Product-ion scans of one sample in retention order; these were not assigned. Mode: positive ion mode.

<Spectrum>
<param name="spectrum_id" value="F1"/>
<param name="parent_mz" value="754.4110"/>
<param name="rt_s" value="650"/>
<mz>133.086 312.226 611.669 754.417</mz>
<y>5 9 5 1000</y>
</Spectrum>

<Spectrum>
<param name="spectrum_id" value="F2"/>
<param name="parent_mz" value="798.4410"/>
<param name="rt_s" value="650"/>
<mz>184.079 279.128 325.077 405.117 442.100 562.281 595.350 602.066 632.232 639.998 658.416 685.363 752.960 753.437 755.425 756.347 775.157 798.444</mz>
<y>17 10 11 17 11 13 12 17 13 22 13 20 11 14 20 10 16 1000</y>
</Spectrum>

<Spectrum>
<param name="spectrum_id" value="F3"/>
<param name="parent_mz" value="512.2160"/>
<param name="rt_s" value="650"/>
<mz>69.072 89.063 133.085 133.091 169.197 188.980 243.155 264.243 291.267 367.092 386.179 386.196 407.350 438.273 438.294 438.786 470.333 494.462</mz>
<y>228 131 203 353 151 135 175 122 196 429 363 127 167 927 1000 233 151 127</y>
</Spectrum>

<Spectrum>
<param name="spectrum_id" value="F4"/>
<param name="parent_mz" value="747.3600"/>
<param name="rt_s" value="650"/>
<mz>133.087 221.147 223.125 253.123 257.105 259.155 301.291 311.190 367.340 385.180 386.177 455.106 476.309 549.358 627.724 727.033 741.500 747.369</mz>
<y>26 40 18 32 24 20 20 17 20 340 25 18 42 20 32 18 26 1000</y>
</Spectrum>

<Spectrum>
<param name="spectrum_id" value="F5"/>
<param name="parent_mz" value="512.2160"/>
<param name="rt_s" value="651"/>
<mz>89.058 89.064 125.102 126.105 133.086 159.163 257.249 276.112 387.171 435.236 438.286 438.800 439.777 453.325 456.269 468.266 471.351 472.273</mz>
<y>80 77 55 72 202 101 89 70 113 65 1000 288 104 70 179 51 84 70</y>
</Spectrum>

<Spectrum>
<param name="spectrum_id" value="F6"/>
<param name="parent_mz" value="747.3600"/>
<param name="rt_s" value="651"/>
<mz>140.076 225.094 241.168 254.090 264.142 328.985 385.184 386.182 427.999 577.361 583.446 620.494 627.687 657.365 680.776 696.874 706.354 729.379</mz>
<y>147 71 43 43 344 63 1000 241 103 49 74 63 43 51 107 172 72 53</y>
</Spectrum>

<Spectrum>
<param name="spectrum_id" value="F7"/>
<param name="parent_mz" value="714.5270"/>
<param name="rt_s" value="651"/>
<mz>99.077 99.087 105.068 115.076 117.099 149.024 157.122 215.170 281.198 339.115 353.172 385.187 511.395 571.051 629.335 663.683 681.850 696.345</mz>
<y>398 370 341 297 326 239 1000 348 326 261 290 504 377 312 239 536 384 254</y>
</Spectrum>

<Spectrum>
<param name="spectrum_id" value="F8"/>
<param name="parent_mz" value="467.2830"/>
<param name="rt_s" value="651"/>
<mz>385.179 386.184</mz>
<y>1000 198</y>
</Spectrum>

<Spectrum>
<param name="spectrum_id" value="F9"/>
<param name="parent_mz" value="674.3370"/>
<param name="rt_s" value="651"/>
<mz>100.116 105.072 105.082 225.128 259.168 270.163 277.217 314.101 315.056 349.332 385.181 487.334 514.318 551.239 554.969 627.833 652.352 656.556</mz>
<y>249 1000 176 158 181 176 156 146 190 151 190 171 390 171 337 156 424 161</y>
</Spectrum>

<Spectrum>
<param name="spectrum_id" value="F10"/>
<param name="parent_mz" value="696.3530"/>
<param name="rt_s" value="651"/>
<mz>89.058 105.076 131.070 133.087 133.094 410.729 427.172 470.150 505.741 517.368 527.191 599.404 658.902 667.374 673.208 674.358 674.872 679.416</mz>
<y>338 1000 282 282 888 573 582 366 958 498 329 375 375 385 357 648 357 385</y>
</Spectrum>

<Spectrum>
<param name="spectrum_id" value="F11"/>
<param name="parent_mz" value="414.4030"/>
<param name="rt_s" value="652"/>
<mz>60.049 77.038 121.102 131.089 193.216 197.121 212.118 224.089 261.150 288.078 343.285 366.406 373.150 378.416 396.428 397.287 397.427 414.409</mz>
<y>78 78 76 62 121 73 64 103 96 59 82 165 105 130 1000 103 261 89</y>
</Spectrum>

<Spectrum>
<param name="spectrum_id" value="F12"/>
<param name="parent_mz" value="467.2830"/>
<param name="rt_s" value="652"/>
<mz>385.180 386.185</mz>
<y>1000 234</y>
</Spectrum>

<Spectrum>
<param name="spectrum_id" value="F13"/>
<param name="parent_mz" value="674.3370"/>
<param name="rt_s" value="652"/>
<mz>87.043 89.061 150.127 238.220 277.075 322.351 328.293 368.264 385.183 386.190 443.140 446.266 612.473 644.821 645.351 652.842 656.341 656.416</mz>
<y>214 206 214 246 357 341 325 405 222 206 230 262 214 341 548 1000 246 302</y>
</Spectrum>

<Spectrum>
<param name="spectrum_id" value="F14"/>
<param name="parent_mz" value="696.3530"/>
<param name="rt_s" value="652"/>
<mz>80.055 105.080 131.955 157.117 177.117 219.119 221.130 226.219 362.013 477.408 595.733 619.995 622.350 655.395 667.856 674.336 674.849 690.442</mz>
<y>297 339 380 372 396 413 223 273 256 322 405 240 339 256 231 1000 619 496</y>
</Spectrum>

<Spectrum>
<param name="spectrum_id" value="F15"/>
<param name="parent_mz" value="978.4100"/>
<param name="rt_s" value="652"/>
<mz>131.070 281.108 453.182 629.710 766.713 800.447 811.589 840.828 849.824 856.132 883.349 908.690 911.245 911.632 935.385 960.622 978.399</mz>
<y>7 23 11 7 6 14 7 10 7 6 8 10 8 6 7 11 1000</y>
</Spectrum>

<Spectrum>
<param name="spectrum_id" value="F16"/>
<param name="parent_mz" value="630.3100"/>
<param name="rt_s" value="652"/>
<mz>99.044 105.065 105.071 105.082 117.097 219.104 337.233 361.182 386.180 551.310 566.665 586.285 600.816 601.344 601.831 608.804 608.824 616.015</mz>
<y>223 223 241 643 366 304 411 268 232 357 250 241 1000 464 232 709 514 357</y>
</Spectrum>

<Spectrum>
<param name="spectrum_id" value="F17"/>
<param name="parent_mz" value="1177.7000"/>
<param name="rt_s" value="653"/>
<mz>118.031 318.054 401.167 431.308 448.308 723.433 737.377 816.535 906.447 955.271 1036.432 1109.482 1132.433 1137.790 1154.264 1159.926 1170.344 1174.829</mz>
<y>377 348 348 377 348 449 435 594 406 782 507 435 391 449 478 1000 652 536</y>
</Spectrum>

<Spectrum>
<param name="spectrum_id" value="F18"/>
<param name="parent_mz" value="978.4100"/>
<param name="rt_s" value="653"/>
<mz>117.100 367.130 453.175 837.302 926.398 978.397</mz>
<y>9 12 9 7 7 1000</y>
</Spectrum>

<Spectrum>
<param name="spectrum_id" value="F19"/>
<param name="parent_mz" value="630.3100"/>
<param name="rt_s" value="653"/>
<mz>70.057 105.069 133.081 163.119 177.113 252.152 374.212 379.766 511.274 551.345 563.211 573.388 583.220 589.305 608.304 608.324 608.815 624.113</mz>
<y>199 361 169 199 211 410 181 380 199 331 271 175 380 199 283 259 235 1000</y>
</Spectrum>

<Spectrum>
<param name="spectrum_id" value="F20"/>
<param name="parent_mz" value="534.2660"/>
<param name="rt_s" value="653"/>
<mz>139.079 230.115 243.100 243.115 258.161 273.138 274.139 287.159 317.162 352.362 403.141 419.199 433.260 441.200 460.301</mz>
<y>123 143 83 95 93 165 78 103 123 1000 105 95 150 113 108</y>
</Spectrum>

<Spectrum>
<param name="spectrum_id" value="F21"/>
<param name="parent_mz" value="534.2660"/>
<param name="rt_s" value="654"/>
<mz>105.073 123.127 157.134 186.092 229.096 276.159 309.661 317.161 339.044 349.360 352.359 415.225 428.215 481.779 482.251 493.256 494.374 523.258</mz>
<y>75 75 59 72 61 65 66 77 70 103 1000 61 88 108 110 105 103 65</y>
</Spectrum>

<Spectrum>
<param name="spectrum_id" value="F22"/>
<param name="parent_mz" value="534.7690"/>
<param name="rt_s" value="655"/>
<mz>128.072 142.053 177.115 182.161 287.147 311.258 323.274 331.232 394.651 405.350 407.219 417.935 435.169 435.232 482.244 482.760 490.215 503.315</mz>
<y>223 223 215 207 207 256 405 339 264 322 223 570 388 578 298 1000 355 240</y>
</Spectrum>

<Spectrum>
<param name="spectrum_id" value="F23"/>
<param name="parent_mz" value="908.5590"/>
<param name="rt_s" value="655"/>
<mz>133.084 177.111 309.189 329.191 330.210 477.290 557.320 595.448 690.337 763.640 787.457 787.482 788.453 840.602 891.531 892.511 892.550 908.551</mz>
<y>98 72 79 48 44 120 46 41 58 74 54 147 70 53 305 62 40 1000</y>
</Spectrum>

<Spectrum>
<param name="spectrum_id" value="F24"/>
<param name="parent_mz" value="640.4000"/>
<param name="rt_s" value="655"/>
<mz>86.096 105.074 196.135 197.138 214.146 215.144 314.205 414.252 427.280 427.295 527.334 528.336 561.413</mz>
<y>42 40 1000 76 521 53 45 86 94 75 419 95 42</y>
</Spectrum>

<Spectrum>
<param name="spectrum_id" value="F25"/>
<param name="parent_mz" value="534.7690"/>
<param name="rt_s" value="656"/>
<mz>95.053 100.080 177.117 207.182 210.154 215.128 227.204 279.228 308.297 326.310 412.221 460.303 472.143 474.242 475.239 483.259 489.231 494.245</mz>
<y>199 369 284 312 723 227 291 248 262 567 936 277 269 1000 213 305 269 291</y>
</Spectrum>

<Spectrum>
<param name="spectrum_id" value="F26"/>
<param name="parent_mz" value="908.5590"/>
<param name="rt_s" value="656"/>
<mz>89.061 117.095 133.087 177.110 182.106 225.138 313.182 329.193 330.202 477.270 787.479 788.466 840.520 891.508 891.549 892.270 892.540 908.547</mz>
<y>60 57 243 83 54 95 58 70 61 58 59 266 65 147 131 63 115 1000</y>
</Spectrum>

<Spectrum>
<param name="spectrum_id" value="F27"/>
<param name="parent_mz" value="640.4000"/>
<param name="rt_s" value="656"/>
<mz>196.134 197.128 197.138 214.144 214.156 314.202 427.270 427.281 428.298 527.340 528.332 561.402 640.409</mz>
<y>1000 41 95 502 136 176 45 91 44 227 82 141 127</y>
</Spectrum>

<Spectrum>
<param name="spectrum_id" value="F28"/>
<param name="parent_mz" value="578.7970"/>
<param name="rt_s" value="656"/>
<mz>154.128 214.121 224.124 261.225 287.147 287.154 377.036 392.175 403.149 428.213 429.271 505.356 523.277 526.272 526.787 527.341 537.941 538.341</mz>
<y>250 455 1000 250 508 236 318 341 341 318 295 295 288 409 432 257 257 394</y>
</Spectrum>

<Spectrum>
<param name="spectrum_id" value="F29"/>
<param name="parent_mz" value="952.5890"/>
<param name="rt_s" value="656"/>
<mz>117.092 133.083 133.089 177.112 266.171 329.189 373.219 422.512 477.269 477.282 784.248 831.510 832.532 919.533 935.525 935.552 936.564 952.584</mz>
<y>30 50 68 39 46 71 44 28 40 29 55 45 34 36 58 92 73 1000</y>
</Spectrum>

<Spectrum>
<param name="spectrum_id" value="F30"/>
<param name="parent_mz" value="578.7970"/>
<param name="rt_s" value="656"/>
<mz>115.078 133.092 189.168 249.057 279.107 313.189 315.308 321.134 331.173 362.225 450.693 463.277 519.657 529.670 535.973 538.405 539.278 555.857</mz>
<y>635 693 539 769 885 519 500 673 731 1000 558 596 885 693 539 731 943 519</y>
</Spectrum>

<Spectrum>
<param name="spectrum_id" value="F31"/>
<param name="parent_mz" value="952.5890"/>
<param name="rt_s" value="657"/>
<mz>89.062 105.066 133.082 177.112 221.148 313.180 329.213 331.196 339.202 355.210 432.250 477.286 478.296 478.309 831.503 832.539 935.557 952.582</mz>
<y>31 35 58 38 35 31 87 47 31 37 44 84 37 65 40 35 209 1000</y>
</Spectrum>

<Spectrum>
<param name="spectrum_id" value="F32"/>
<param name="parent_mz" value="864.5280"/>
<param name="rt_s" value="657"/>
<mz>89.059 105.067 105.081 133.087 177.115 221.141 329.199 373.209 397.244 477.297 697.426 743.424 743.452 744.424 823.402 847.506 848.509 864.536</mz>
<y>265 250 188 392 395 247 557 212 188 253 196 214 487 253 194 596 257 1000</y>
</Spectrum>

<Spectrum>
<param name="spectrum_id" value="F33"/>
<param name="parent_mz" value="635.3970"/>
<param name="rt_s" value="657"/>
<mz>178.026 255.175 294.248 300.946 301.084 385.167 386.251 469.201 470.165 477.315 496.339 543.059 553.317 572.448 591.284 595.281 606.896 623.859</mz>
<y>250 164 188 156 242 156 1000 188 164 156 164 172 195 188 172 172 547 242</y>
</Spectrum>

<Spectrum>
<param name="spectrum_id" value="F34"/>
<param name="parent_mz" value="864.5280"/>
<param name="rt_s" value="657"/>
<mz>89.056 105.071 133.089 177.112 251.147 286.223 309.207 329.191 639.379 656.332 743.446 744.438 788.396 828.411 845.960 847.498 848.503 864.525</mz>
<y>138 219 501 246 148 232 202 223 219 115 737 269 141 115 360 421 360 1000</y>
</Spectrum>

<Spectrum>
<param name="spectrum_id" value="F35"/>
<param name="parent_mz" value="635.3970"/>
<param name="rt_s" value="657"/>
<mz>117.093 135.042 135.084 207.059 231.152 324.170 368.800 374.791 385.199 458.237 494.427 494.462 512.138 513.117 537.435 539.416 589.308 595.424</mz>
<y>366 338 423 380 394 338 338 352 380 423 732 338 1000 943 394 972 380 338</y>
</Spectrum>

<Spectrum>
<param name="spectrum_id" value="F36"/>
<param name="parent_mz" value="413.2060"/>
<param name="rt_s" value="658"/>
<mz>79.052 100.114 129.062 129.967 188.980 188.988 242.094 242.109 257.194 301.097 301.113 302.111 330.274 334.056 339.235 373.206 385.245 396.310</mz>
<y>59 46 78 76 290 189 1000 400 59 157 951 89 91 69 51 90 60 124</y>
</Spectrum>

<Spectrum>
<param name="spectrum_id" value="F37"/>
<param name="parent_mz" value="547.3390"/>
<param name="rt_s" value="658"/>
<mz>139.917 182.894 208.168 269.048 270.134 353.035 379.165 417.318 424.805 431.267 436.379 448.249 451.335 465.416 475.320 489.250 507.335 529.464</mz>
<y>559 544 382 353 338 368 868 868 456 441 441 368 368 368 382 485 1000 353</y>
</Spectrum>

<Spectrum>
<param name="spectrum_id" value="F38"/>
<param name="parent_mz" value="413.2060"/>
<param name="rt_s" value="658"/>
<mz>151.121 188.986 195.123 239.184 242.097 243.102 243.219 269.193 301.114 302.109 307.236 333.030 352.401 353.102 353.406 373.166 395.183 413.205</mz>
<y>70 354 66 91 852 230 164 96 1000 143 80 70 75 75 82 328 70 94</y>
</Spectrum>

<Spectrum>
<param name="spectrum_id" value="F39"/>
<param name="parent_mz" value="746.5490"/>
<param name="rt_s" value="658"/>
<mz>89.060 89.065 117.098 133.085 177.110 221.145 360.397 384.210 385.178 388.117 455.287 548.355 567.316 589.332 605.559 663.312 664.343 746.544</mz>
<y>337 308 221 1000 229 376 221 199 690 282 182 271 171 177 210 249 210 359</y>
</Spectrum>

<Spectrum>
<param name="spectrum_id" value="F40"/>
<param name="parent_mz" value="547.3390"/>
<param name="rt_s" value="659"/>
<mz>143.052 160.082 263.190 277.217 327.824 406.888 420.180 420.250 437.266 442.366 444.214 502.091 507.293 511.380 511.431 511.490 513.441 529.398</mz>
<y>397 1000 534 356 370 589 589 343 329 329 740 343 603 370 671 356 411 589</y>
</Spectrum>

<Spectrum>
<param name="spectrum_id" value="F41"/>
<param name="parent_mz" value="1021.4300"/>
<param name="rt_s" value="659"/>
<mz>566.296 678.738 682.253 733.763 798.343 969.412 1021.417</mz>
<y>6 8 7 6 11 8 1000</y>
</Spectrum>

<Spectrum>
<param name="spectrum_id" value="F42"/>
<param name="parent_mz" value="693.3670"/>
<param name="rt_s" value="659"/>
<mz>115.085 139.072 145.129 171.117 175.133 184.065 184.080 208.070 254.127 387.312 389.170 467.156 496.240 535.110 539.704 578.478 587.318 664.277</mz>
<y>487 590 346 397 333 462 1000 385 462 308 321 564 385 359 359 385 321 397</y>
</Spectrum>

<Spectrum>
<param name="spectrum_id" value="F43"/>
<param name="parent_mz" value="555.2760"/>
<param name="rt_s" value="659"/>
<mz>89.057 89.062 133.082 133.094 138.067 283.181 291.186 361.267 365.225 371.231 385.175 405.070 410.040 444.219 474.395 474.940 492.339 538.315</mz>
<y>514 559 1000 684 825 439 737 439 701 701 649 579 561 439 439 491 456 526</y>
</Spectrum>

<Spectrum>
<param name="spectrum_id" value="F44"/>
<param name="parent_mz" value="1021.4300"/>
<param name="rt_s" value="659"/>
<mz>480.230 883.358 898.790 926.406 933.411 995.547 1021.417</mz>
<y>7 13 9 11 11 8 1000</y>
</Spectrum>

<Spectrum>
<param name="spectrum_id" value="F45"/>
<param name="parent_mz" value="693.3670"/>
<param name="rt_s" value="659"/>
<mz>87.040 155.070 262.064 344.419 384.289 385.722 417.341 422.294 448.155 457.542 464.432 504.174 611.169 645.569 655.424 658.493 676.297 693.372</mz>
<y>62 35 38 49 49 211 44 35 34 33 47 37 35 53 55 34 41 1000</y>
</Spectrum>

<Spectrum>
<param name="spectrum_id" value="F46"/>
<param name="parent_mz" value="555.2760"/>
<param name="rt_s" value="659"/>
<mz>89.058 151.075 227.134 273.150 295.158 371.235 381.316 385.184 386.186 387.139 413.221 426.234 452.285 452.997 460.321 472.959 497.346 538.417</mz>
<y>252 514 437 786 291 485 369 1000 281 330 272 398 311 320 495 398 262 281</y>
</Spectrum>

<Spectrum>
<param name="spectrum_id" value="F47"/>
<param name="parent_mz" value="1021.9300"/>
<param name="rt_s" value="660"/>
<mz>539.201 628.522 635.926 788.973 798.322 836.391 861.063 875.654 892.858 900.862 925.471 981.350 1003.287 1005.572 1021.916</mz>
<y>8 7 6 6 5 5 10 6 6 11 5 5 6 6 1000</y>
</Spectrum>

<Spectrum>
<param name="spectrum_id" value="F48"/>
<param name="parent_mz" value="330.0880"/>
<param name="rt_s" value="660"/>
<mz>91.052 105.075 123.079 135.118 143.097 165.982 166.985 166.993 167.005 174.137 192.003 241.053 257.138 271.108 274.038 275.046 289.160 289.272</mz>
<y>70 135 168 81 61 91 255 84 64 71 65 63 64 64 1000 110 73 60</y>
</Spectrum>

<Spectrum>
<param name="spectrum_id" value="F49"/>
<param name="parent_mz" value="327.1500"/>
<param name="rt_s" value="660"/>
<mz>180.980 185.046 193.113 197.048 198.051 199.060 211.058 212.062 212.073 225.075 226.085 239.089 239.103 267.120 268.120 310.174 311.171 311.185</mz>
<y>78 69 64 135 204 72 154 124 71 375 456 400 155 127 79 1000 194 155</y>
</Spectrum>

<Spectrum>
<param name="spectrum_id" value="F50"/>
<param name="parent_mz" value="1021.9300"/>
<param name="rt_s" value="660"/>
<mz>346.170 437.686 467.240 508.264 625.253 685.755 765.723 784.477 799.400 840.329 840.368 849.867 861.762 990.168 995.524 1005.764 1016.360 1021.918</mz>
<y>10 13 9 10 9 9 7 7 10 14 16 29 16 8 9 8 7 1000</y>
</Spectrum>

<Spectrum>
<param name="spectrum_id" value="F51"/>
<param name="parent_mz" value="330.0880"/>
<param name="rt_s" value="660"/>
<mz>79.049 95.086 103.060 121.059 121.107 123.080 135.084 162.105 163.117 163.163 167.993 221.134 231.200 241.055 272.123 274.036 275.039 288.112</mz>
<y>56 65 83 68 49 188 153 60 51 76 150 52 52 52 60 1000 181 52</y>
</Spectrum>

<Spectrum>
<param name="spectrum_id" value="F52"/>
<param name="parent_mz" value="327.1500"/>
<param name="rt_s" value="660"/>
<mz>95.088 149.972 197.052 198.052 198.060 211.054 212.067 212.077 219.219 225.074 226.081 239.083 239.096 240.095 244.909 267.126 310.173 310.188</mz>
<y>96 96 350 362 172 136 234 102 156 933 368 190 292 123 123 147 1000 400</y>
</Spectrum>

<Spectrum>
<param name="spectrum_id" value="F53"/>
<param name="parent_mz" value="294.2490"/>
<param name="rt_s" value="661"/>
<mz>95.055 121.101 124.079 170.093 184.205 192.144 194.155 194.166 196.126 210.187 222.186 223.110 224.146 236.144 236.212 265.188 279.203 280.105</mz>
<y>492 569 677 538 462 585 729 440 723 448 523 616 1000 508 446 523 462 815</y>
</Spectrum>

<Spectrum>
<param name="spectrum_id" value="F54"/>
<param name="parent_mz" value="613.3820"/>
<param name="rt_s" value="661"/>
<mz>89.058 133.084 206.943 257.251 367.244 370.246 374.127 385.173 385.184 387.202 405.766 415.252 415.266 532.306 556.342 556.430 591.856 607.322</mz>
<y>861 1000 475 386 541 342 398 437 929 563 364 487 430 364 386 364 408 353</y>
</Spectrum>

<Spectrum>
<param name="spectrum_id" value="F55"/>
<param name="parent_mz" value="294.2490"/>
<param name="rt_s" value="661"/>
<mz>81.069 105.067 109.099 126.094 134.067 135.080 136.097 165.039 173.061 180.145 182.068 196.057 201.049 222.133 225.126 238.134 253.977 265.160</mz>
<y>318 506 459 459 365 518 1000 306 318 365 459 529 894 306 565 329 400 612</y>
</Spectrum>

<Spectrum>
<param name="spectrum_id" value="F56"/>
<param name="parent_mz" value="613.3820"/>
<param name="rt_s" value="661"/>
<mz>89.061 133.089 143.110 177.110 245.084 265.163 302.077 311.117 327.201 387.175 394.137 409.704 412.259 415.257 416.059 494.167 503.242 553.392</mz>
<y>293 576 209 317 304 278 240 323 285 304 184 190 184 1000 177 203 430 203</y>
</Spectrum>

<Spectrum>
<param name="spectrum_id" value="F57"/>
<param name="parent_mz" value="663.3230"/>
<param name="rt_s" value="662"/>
<mz>149.033 257.141 299.187 330.214 333.245 356.131 380.170 403.193 451.153 462.850 465.272 479.342 503.180 521.406 577.733 617.471 646.484 657.388</mz>
<y>410 492 1000 787 443 492 492 443 492 541 672 557 426 426 623 770 639 705</y>
</Spectrum>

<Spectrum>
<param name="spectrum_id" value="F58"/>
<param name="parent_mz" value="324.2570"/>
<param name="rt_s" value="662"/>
<mz>83.086 95.087 98.107 100.040 105.076 137.131 147.114 183.124 238.161 241.077 250.975 265.113 266.957 267.002 268.986 284.289 306.229 307.229</mz>
<y>154 357 165 1000 275 148 214 181 170 170 154 159 368 363 214 165 264 203</y>
</Spectrum>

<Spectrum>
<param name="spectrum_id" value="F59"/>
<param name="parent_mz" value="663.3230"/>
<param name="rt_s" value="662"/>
<mz>105.076 117.094 133.082 190.105 356.246 399.232 427.296 467.302 481.365 485.267 489.220 513.252 529.599 546.159 546.190 558.801 609.295 627.901</mz>
<y>1000 492 424 627 475 441 441 746 967 712 475 644 458 475 475 475 475 441</y>
</Spectrum>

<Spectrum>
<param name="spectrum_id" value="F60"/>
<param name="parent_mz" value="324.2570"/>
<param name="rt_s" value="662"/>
<mz>95.082 100.031 100.041 121.103 123.116 135.114 137.135 151.147 163.148 191.182 191.190 266.998 267.009 268.974 283.266 306.205 306.221 324.260</mz>
<y>360 255 1000 416 224 306 342 373 286 245 227 251 389 321 292 255 453 971</y>
</Spectrum>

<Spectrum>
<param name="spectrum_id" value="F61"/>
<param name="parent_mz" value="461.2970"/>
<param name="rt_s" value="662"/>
<mz>173.138 173.979 182.135 207.075 235.038 296.110 358.185 380.238 380.397 411.365 420.243 421.224 421.242 421.260 422.229 422.246 443.409 461.303</mz>
<y>218 298 210 379 250 242 218 613 314 290 306 363 529 359 1000 242 258 363</y>
</Spectrum>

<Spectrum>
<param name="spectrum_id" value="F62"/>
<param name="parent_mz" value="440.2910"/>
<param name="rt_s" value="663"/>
<mz>311.191 311.200 312.212 318.273 367.263 368.269 384.253 399.186 399.272 400.278</mz>
<y>124 326 160 83 1000 181 72 76 145 55</y>
</Spectrum>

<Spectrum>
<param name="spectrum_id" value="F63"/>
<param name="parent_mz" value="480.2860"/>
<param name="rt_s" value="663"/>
<mz>114.054 156.055 253.197 273.132 334.235 335.254 340.165 382.422 407.256 407.271 408.255 417.373 435.251 435.285 436.247 439.280 462.313 462.453</mz>
<y>43 47 62 45 83 81 55 45 758 286 188 64 1000 126 66 85 59 71</y>
</Spectrum>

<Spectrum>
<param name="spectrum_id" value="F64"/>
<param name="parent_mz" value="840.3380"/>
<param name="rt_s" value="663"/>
<mz>117.092 206.070 325.896 511.128 595.450 611.483 618.305 621.152 626.245 652.330 693.725 754.313 759.254 770.472 799.912 822.472 829.282 840.336</mz>
<y>21 21 21 26 27 27 30 27 54 23 23 29 26 22 24 29 35 1000</y>
</Spectrum>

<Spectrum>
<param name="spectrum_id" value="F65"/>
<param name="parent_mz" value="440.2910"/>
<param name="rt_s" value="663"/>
<mz>227.080 255.135 311.205 312.204 315.166 339.199 345.113 367.267 368.273 377.284 380.789 383.231 395.333</mz>
<y>53 52 571 58 41 48 53 1000 158 48 61 49 48</y>
</Spectrum>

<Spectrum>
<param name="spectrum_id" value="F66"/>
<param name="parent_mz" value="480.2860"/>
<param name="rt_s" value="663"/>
<mz>157.069 159.082 318.152 320.169 334.238 334.255 355.232 368.128 368.145 407.255 407.268 408.266 435.248 435.266 436.257 439.258 463.264 463.312</mz>
<y>151 182 216 134 172 158 216 130 188 701 211 134 1000 347 274 144 151 137</y>
</Spectrum>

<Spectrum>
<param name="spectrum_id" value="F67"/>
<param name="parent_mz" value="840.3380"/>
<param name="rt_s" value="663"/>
<mz>429.271 488.213 501.176 536.212 646.359 650.319 662.893 688.821 711.786 743.523 754.802 781.322 783.359 784.342 794.240 797.306 800.374 840.338</mz>
<y>45 60 53 41 66 51 45 81 128 49 57 45 49 49 60 92 58 1000</y>
</Spectrum>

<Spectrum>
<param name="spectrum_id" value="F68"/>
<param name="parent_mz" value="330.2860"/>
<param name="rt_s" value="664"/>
<mz>136.111 162.093 163.119 186.999 188.137 190.083 198.091 229.105 245.219 249.214 257.141 259.232 271.962 314.186 314.203 314.286 325.152 330.283</mz>
<y>124 74 74 95 64 74 93 87 85 111 69 66 71 82 101 188 77 1000</y>
</Spectrum>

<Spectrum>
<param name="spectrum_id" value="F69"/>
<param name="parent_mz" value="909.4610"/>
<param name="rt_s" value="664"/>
<mz>422.230 466.222 467.230 909.459</mz>
<y>48 1000 201 277</y>
</Spectrum>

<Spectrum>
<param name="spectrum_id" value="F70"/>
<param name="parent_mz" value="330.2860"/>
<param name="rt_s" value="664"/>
<mz>97.067 116.076 158.871 161.044 173.141 190.163 201.076 206.024 208.063 215.071 215.091 227.118 230.194 244.102 244.204 259.059 289.277 290.275</mz>
<y>817 700 434 386 434 400 400 467 483 667 1000 417 550 400 817 450 500 400</y>
</Spectrum>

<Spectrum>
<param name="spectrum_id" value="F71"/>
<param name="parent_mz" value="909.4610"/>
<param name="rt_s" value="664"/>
<mz>466.223 467.219 467.235 909.456</mz>
<y>1000 115 56 208</y>
</Spectrum>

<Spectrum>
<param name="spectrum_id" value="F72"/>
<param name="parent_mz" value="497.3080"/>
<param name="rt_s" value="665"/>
<mz>103.097 262.120 262.269 288.238 310.249 314.205 333.127 335.188 369.152 391.212 397.253 415.239 415.344 416.210 416.228 456.173 474.790 489.206</mz>
<y>368 563 606 379 292 390 281 292 281 303 509 476 292 710 1000 281 303 357</y>
</Spectrum>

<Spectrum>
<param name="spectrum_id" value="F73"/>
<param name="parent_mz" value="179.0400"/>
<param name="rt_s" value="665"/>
<mz>77.038 79.056 89.043 90.044 92.026 96.936 103.056 103.064 105.073 118.041 119.048 133.066 136.020 161.057 165.079</mz>
<y>98 68 71 197 46 63 255 167 67 562 144 1000 94 59 50</y>
</Spectrum>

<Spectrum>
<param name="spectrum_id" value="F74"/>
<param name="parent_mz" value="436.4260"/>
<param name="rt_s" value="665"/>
<mz>57.076 95.090 302.160 306.253 321.112 350.237 353.184 354.373 354.398 355.376 355.400 363.198 395.260 397.169 397.254</mz>
<y>42 54 52 43 64 67 43 1000 87 242 54 87 60 131 49</y>
</Spectrum>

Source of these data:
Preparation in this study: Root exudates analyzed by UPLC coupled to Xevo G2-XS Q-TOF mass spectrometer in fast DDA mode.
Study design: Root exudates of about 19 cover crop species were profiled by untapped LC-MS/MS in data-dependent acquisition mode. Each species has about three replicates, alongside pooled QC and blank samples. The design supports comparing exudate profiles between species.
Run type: pooled QC
Project: CoverCrop RootExudates LCMS/MS DDA
